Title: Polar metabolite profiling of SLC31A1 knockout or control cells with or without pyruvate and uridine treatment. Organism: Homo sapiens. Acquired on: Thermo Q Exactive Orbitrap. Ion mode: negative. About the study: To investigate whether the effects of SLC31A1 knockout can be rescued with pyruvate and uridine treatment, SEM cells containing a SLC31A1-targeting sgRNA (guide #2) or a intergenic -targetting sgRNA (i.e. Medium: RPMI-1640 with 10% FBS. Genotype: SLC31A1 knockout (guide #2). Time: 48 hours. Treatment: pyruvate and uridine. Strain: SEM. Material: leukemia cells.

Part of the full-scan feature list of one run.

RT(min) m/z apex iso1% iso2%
10.36 322.045 9.0e5 11 -
10.36 391.033 8.7e5 - -
10.36 276.072 7.7e5 - -
10.36 363.038 7.2e5 - -
10.36 304.061 7.2e5 - -
10.36 409.044 7.0e5 - -
10.36 135.056 6.3e5 - -
10.36 190.036 5.9e5 - -
10.36 361.022 5.4e5 - -
10.36 302.052 5.3e5 20 -
10.36 320.063 5.2e5 19 -
10.36 351.057 5.2e5 - -
10.36 258.062 4.9e5 - -
10.36 381.048 4.8e5 - -
10.36 302.534 4.8e5 - -
10.36 309.047 4.2e5 - -
10.36 172.025 4.0e5 - -
10.36 274.057 3.7e5 - -
10.36 294.083 3.5e5 - -
10.36 385.063 3.2e5 - -
10.36 350.975 3.1e5 - -
10.36 259.985 2.4e5 - -
10.36 390.037 2.4e5 - -
10.36 321.028 2.3e5 - -
10.36 349.040 2.2e5 - -
10.36 376.021 2.2e5 - -
10.36 228.051 2.2e5 - -
10.36 229.977 2.0e5 - -
10.36 287.041 2.0e5 - -
10.36 189.021 1.9e5 - -
10.36 362.042 1.9e5 - -
10.36 116.035 1.9e5 - -
10.36 366.068 1.9e5 - -
10.36 151.051 1.8e5 - -
10.36 365.053 1.7e5 - -
10.36 110.991 1.7e5 - -
10.36 205.035 1.6e5 - -
10.36 322.078 1.6e5 - -
10.36 187.025 1.6e5 - -
10.36 284.041 1.6e5 - -
10.36 221.030 1.5e5 - -
10.36 174.013 1.5e5 - -
10.36 338.073 1.4e5 - -
10.36 360.026 1.4e5 - -
10.36 331.070 1.3e5 - -
10.36 114.020 1.3e5 - -
10.36 380.052 1.3e5 - -
10.36 337.089 1.2e5 - -
10.36 292.067 1.2e5 - -
10.36 123.056 1.2e5 - -
10.36 246.062 1.2e5 - -
10.36 279.072 1.2e5 - -
10.36 248.078 1.1e5 - -
10.36 319.048 1.1e5 - -
10.36 331.031 1.0e5 - -
10.36 393.048 1.0e5 - -
10.36 523.072 9.5e4 - -
10.36 193.024 9.4e4 - -
10.36 124.040 9.3e4 - -
10.36 380.986 9.3e4 - -
10.36 362.085 8.9e4 - -
10.36 364.053 8.7e4 - -
10.36 168.013 8.7e4 - -
10.36 241.035 8.6e4 - -
10.36 332.031 8.6e4 - -
10.36 197.913 8.4e4 - -
10.36 434.094 8.3e4 - -
10.36 365.994 8.1e4 - -
10.36 348.059 8.0e4 - -
10.36 153.946 7.7e4 - -
10.36 291.017 7.6e4 - -
10.36 274.000 7.2e4 - -
10.38 259.023 1.7e5 - -
10.38 243.062 1.7e5 - -
10.38 364.005 1.3e5 - -
10.38 527.069 1.2e5 - -
10.38 356.063 1.2e5 - -
10.38 463.074 1.0e5 - -
10.38 420.022 7.7e4 - -
10.38 307.007 7.4e4 - -
10.38 216.929 7.2e4 - -
10.40 261.949 7.7e5 8 10
10.41 395.028 1.1e6 16 4
10.41 319.012 1.1e6 8 -
10.41 461.058 8.2e5 21 -
10.41 295.067 5.2e5 14 -
10.41 348.026 4.9e5 - -
10.41 112.988 3.9e5 - -
10.41 275.022 3.4e5 - -
10.41 333.028 2.9e5 - -
10.41 194.947 2.6e5 - -
10.41 318.016 2.6e5 - -
10.41 176.936 2.5e5 - -
10.41 305.033 1.9e5 - -
10.41 459.078 1.7e5 - -
10.41 256.236 1.4e5 - -
10.41 304.992 1.4e5 - -
10.41 257.030 1.3e5 - -
10.41 408.087 1.3e5 - -
10.41 174.947 1.3e5 - -
10.41 213.041 1.2e5 - -
10.41 153.019 1.2e5 - -
10.41 170.010 1.1e5 - -
10.41 247.027 1.0e5 - -
10.41 365.036 1.0e5 - -
10.41 224.980 8.7e4 - -
10.41 441.068 8.2e4 - -
10.41 274.026 7.3e4 - -
10.41 509.060 7.3e4 - -
10.43 345.058 3.5e5 - -
10.43 317.033 7.5e4 - -
10.43 273.073 5.2e5 12 -
10.43 333.060 2.6e5 - -
10.43 125.024 2.5e5 - -
10.43 215.033 1.8e5 - -
10.43 465.090 1.6e5 - -
10.43 389.073 1.5e5 - -
10.43 507.044 1.4e5 - -
10.43 426.042 1.3e5 - -
10.43 133.055 1.2e5 - -
10.43 521.059 1.2e5 - -
10.43 271.046 9.9e4 - -
10.46 303.036 7.1e5 13 -
10.46 259.046 2.2e5 - -
10.46 201.041 1.4e5 - -
10.46 179.064 1.3e5 - -
10.46 421.063 1.3e5 - -
10.46 76.012 9.2e4 - -
10.46 139.004 7.9e4 - -
10.46 437.075 7.4e4 - -
10.46 129.092 7.3e4 - -
10.49 161.046 1.1e6 - -
10.49 380.065 1.1e6 15 -
10.49 168.991 9.3e5 - -
10.49 392.016 9.0e5 - -
10.49 323.063 7.8e5 15 -
10.49 537.054 3.9e5 14 -
10.49 425.094 3.1e5 - -
10.49 379.068 2.8e5 - -
10.49 279.036 2.5e5 - -
10.49 239.077 2.0e5 - -
10.49 221.060 1.9e5 - -
10.49 365.073 1.6e5 - -
10.49 539.069 1.5e5 - -
10.49 481.065 1.5e5 - -
10.49 159.030 1.5e5 - -
10.49 395.064 9.8e4 - -
10.49 599.111 9.1e4 - -
10.49 347.003 7.8e4 - -
10.49 171.139 7.5e4 - -
10.49 424.082 7.2e4 - -
10.51 391.089 2.6e5 24 -
10.51 521.115 1.7e5 - -
10.51 326.974 1.9e5 - -
10.51 168.984 8.3e4 - -
10.51 99.020 7.5e4 - -
10.54 88.988 9.8e5 - -
10.54 149.009 1.7e5 - -
10.54 386.016 1.1e5 - -
10.54 108.992 1.1e5 - -
10.56 257.982 4.1e5 - -
10.56 395.017 1.1e5 - -
10.56 135.024 9.1e5 - -
10.56 247.046 5.3e5 - -
10.56 249.062 1.7e5 - -
10.56 579.103 1.7e5 30 -
10.56 338.073 1.5e5 25 -
10.56 266.088 1.1e5 - -
10.56 310.989 1.0e5 - -
10.56 262.057 8.5e4 - -
10.56 276.044 7.8e4 - -
10.56 531.085 7.6e4 - -
10.56 466.091 7.4e4 - -
10.56 237.025 7.2e4 - -
10.58 422.977 2.0e5 - -
10.58 357.970 1.7e5 - -
10.59 135.024 1.3e6 - -
10.59 117.019 1.3e6 - -
10.59 135.040 2.5e5 - -
10.59 135.019 2.1e5 - -
10.59 445.054 2.0e5 - -
10.59 197.009 1.4e5 - -
10.59 185.987 1.2e5 - -
10.59 423.250 1.0e5 - -
10.59 485.080 8.8e4 - -
10.59 357.047 8.3e4 - -
10.61 261.025 6.8e5 14 -
10.61 259.985 5.6e5 - -
10.61 138.986 5.5e5 - -
10.61 228.997 5.3e5 - -
10.61 229.987 4.9e5 - -
10.61 146.046 4.5e5 - -
10.61 391.033 3.3e5 - -
10.61 503.055 3.0e5 - -
10.61 207.004 2.7e5 - -
10.61 606.075 2.3e5 - -
10.61 602.988 2.2e5 - -
10.61 276.987 1.7e5 - -
10.61 276.072 1.4e5 - -
10.61 174.041 1.3e5 - -
10.61 452.992 1.3e5 35 -
10.61 305.033 1.3e5 - -
10.61 458.040 1.3e5 - -
10.61 328.938 1.2e5 - -
10.61 277.037 1.2e5 - -
10.61 323.030 1.2e5 - -
10.61 206.935 1.1e5 - -
10.61 207.093 1.1e5 - -
10.61 598.104 1.1e5 - -
10.61 277.145 8.7e4 - -
10.61 172.958 8.4e4 - -
10.61 530.067 8.1e4 - -
10.61 426.937 7.5e4 - -
10.63 437.019 1.4e6 19 6
10.64 217.035 1.3e6 - -
10.64 273.025 3.9e5 - -
10.64 78.959 3.5e5 - -
10.64 467.085 2.2e5 24 -
10.64 477.069 1.8e5 - -
10.64 459.001 1.7e5 - -
10.64 74.001 1.6e5 - -
10.64 233.030 1.4e5 - -
10.64 76.012 1.2e5 - -
10.64 88.040 1.1e5 - -
10.64 222.062 8.7e4 - -
10.64 343.031 7.3e4 - -
10.66 332.063 3.3e5 - -
10.66 422.964 2.3e5 - -
10.66 423.070 2.3e5 - -
10.66 423.082 2.0e5 - -
10.66 511.075 1.2e5 - -
10.66 312.066 9.6e4 - -
10.66 135.071 6.6e5 - -
10.66 135.037 5.4e5 - -
10.66 157.012 3.7e5 - -
10.66 207.025 2.8e5 - -
10.66 438.982 2.4e5 - -
10.66 135.020 2.1e5 - -
10.66 291.036 1.6e5 - -
10.66 171.030 1.6e5 - -
10.66 118.030 1.4e5 - -
10.66 493.064 1.3e5 - -
10.66 292.068 8.4e4 - -
10.66 284.042 8.3e4 - -
10.66 290.009 8.3e4 - -
10.66 519.100 7.2e4 - -
10.68 647.007 9.1e4 53 -
10.68 536.960 8.5e4 - -
10.69 351.038 9.8e5 - -
10.69 456.993 9.6e5 15 -
10.69 380.037 5.7e5 24 -
10.69 307.048 5.0e5 - -
10.69 365.085 2.6e5 17 -
10.69 135.038 2.4e5 - -
10.69 195.051 2.2e5 - -
10.69 368.009 1.7e5 - -
10.69 534.969 1.7e5 - -
10.69 306.052 1.6e5 - -
10.69 154.003 1.6e5 - -
10.69 171.103 1.6e5 - -
10.69 105.757 1.2e5 - -
10.69 289.033 1.2e5 - -
10.69 399.058 1.1e5 - -
10.69 115.076 1.1e5 - -
10.69 198.060 1.0e5 - -
10.69 571.090 8.2e4 - -
10.71 88.988 1.2e6 - -
10.71 257.981 5.9e5 - -
10.71 135.015 1.3e5 - -
10.71 145.051 1.2e5 - -
10.71 161.026 1.2e5 - -
10.71 308.981 1.1e5 - -
10.71 288.976 1.0e5 - -
10.71 112.004 9.7e4 - -
10.71 201.041 9.3e4 - -
10.71 251.041 8.1e4 - -
10.73 311.062 7.3e5 - -
10.74 72.993 3.2e5 - -
10.74 189.021 1.9e5 - -
10.74 350.042 1.8e5 - -
10.74 317.051 1.7e5 - -
10.74 439.091 1.3e5 - -
10.74 397.965 1.1e5 - -
10.74 208.046 1.1e5 - -
10.74 228.984 9.8e4 - -
10.74 522.041 7.9e4 - -
10.76 445.062 1.2e5 - -
10.76 135.025 1.2e6 - -
10.76 378.037 1.1e6 - -
10.76 362.042 7.5e5 - -
10.76 197.977 2.4e5 - -
10.76 248.973 2.3e5 - -
10.76 153.990 2.0e5 - -
10.76 176.020 1.8e5 - -
10.76 263.475 1.6e5 - -
10.76 221.030 1.3e5 - -
10.76 149.046 1.1e5 - -
10.76 177.040 9.7e4 - -
10.76 364.072 9.5e4 - -
10.76 352.042 8.6e4 - -
10.79 99.009 8.8e5 - -
10.79 282.020 4.1e5 26 -
10.79 291.084 2.4e5 - -
10.79 527.958 1.3e5 - -
10.79 168.984 1.3e5 - -
10.79 197.913 9.9e4 - -
10.79 372.004 8.0e4 - -
10.79 114.056 7.4e4 - -
10.81 363.068 6.4e5 - -
10.81 505.989 3.0e5 - -
10.81 567.054 2.1e5 - -
10.81 279.053 3.8e5 - -
10.81 578.960 2.2e5 29 16
10.81 317.015 2.1e5 - -
10.81 633.001 2.0e5 - -
10.81 611.020 1.5e5 - -
10.81 130.015 1.0e5 - -
10.81 229.035 9.5e4 - -
10.81 171.066 9.0e4 - -
10.81 287.041 8.4e4 - -
10.81 107.991 8.1e4 - -
10.84 78.959 4.4e5 - -
10.84 323.029 4.3e5 11 -
10.84 100.040 2.8e5 - -
10.84 104.035 1.6e5 - -
10.84 359.990 1.6e5 - -
10.84 442.976 1.2e5 35 -
10.84 619.006 9.8e4 - -
10.84 353.009 8.0e4 - -
10.84 424.977 7.6e4 - -
10.84 156.030 7.4e4 - -
10.86 461.058 4.1e5 23 -
10.86 807.001 2.2e5 - -
10.86 249.025 1.7e5 - -
10.86 158.925 1.2e5 - -
10.86 135.040 1.2e5 - -
10.86 509.059 8.5e4 - -
10.86 157.015 7.2e4 - -
10.89 309.047 7.5e5 11 -
10.89 424.964 2.0e5 29 -
10.89 130.051 1.4e5 - -
10.89 108.992 1.2e5 - -
10.89 179.020 8.8e4 - -
10.89 168.013 7.3e4 - -
10.91 254.991 4.2e5 - -
10.91 423.070 2.3e5 - -
10.91 335.990 1.5e5 - -
10.92 335.074 5.3e5 11 -
10.92 289.116 2.9e5 - -
10.92 175.036 2.1e5 - -
10.92 154.003 1.9e5 - -
10.92 134.047 1.4e5 - -
10.92 329.052 1.2e5 - -
10.92 112.012 1.0e5 - -
10.92 88.040 8.4e4 - -
10.92 149.046 8.1e4 - -
10.92 539.125 7.5e4 - -
10.94 362.052 9.7e5 13 -
10.94 281.052 2.9e5 - -
10.94 241.012 4.8e5 - -
10.94 112.988 3.6e5 - -
10.94 132.030 3.2e5 - -
10.94 299.041 2.6e5 - -
10.94 197.996 2.4e5 - -
10.94 483.044 1.9e5 32 -
10.94 570.074 1.7e5 - -
10.94 417.068 1.3e5 - -
10.94 198.061 1.2e5 - -
10.94 151.051 7.9e4 - -
10.94 268.039 7.2e4 - -
10.97 99.009 8.7e5 - -
10.97 115.076 1.1e5 - -
10.97 84.009 1.0e5 - -
10.99 451.073 6.7e5 19 -
10.99 135.025 5.4e5 - -
10.99 134.989 2.8e5 - -
10.99 351.057 1.6e5 - -
10.99 146.025 1.4e5 - -
10.99 319.045 1.1e5 - -
10.99 197.913 1.0e5 - -
10.99 134.047 9.0e4 - -
10.99 201.004 8.8e4 - -
10.99 355.052 8.3e4 - -
11.01 404.027 7.2e4 - -
11.02 117.019 9.9e5 - -
11.02 263.041 2.5e5 - -
11.02 197.977 2.2e5 - -
11.02 357.047 1.7e5 - -
11.02 177.041 9.7e4 - -
11.02 139.004 9.6e4 - -
11.02 129.056 7.8e4 - -
11.04 337.041 1.8e5 - -
11.04 433.062 1.8e5 25 -
11.04 557.082 1.6e5 35 -
11.04 435.115 1.1e5 - -
11.04 406.044 9.5e4 - -
11.04 259.023 9.2e4 - -
11.07 479.105 1.8e5 - -
11.07 206.031 1.5e5 - -
11.07 368.978 1.0e5 - -
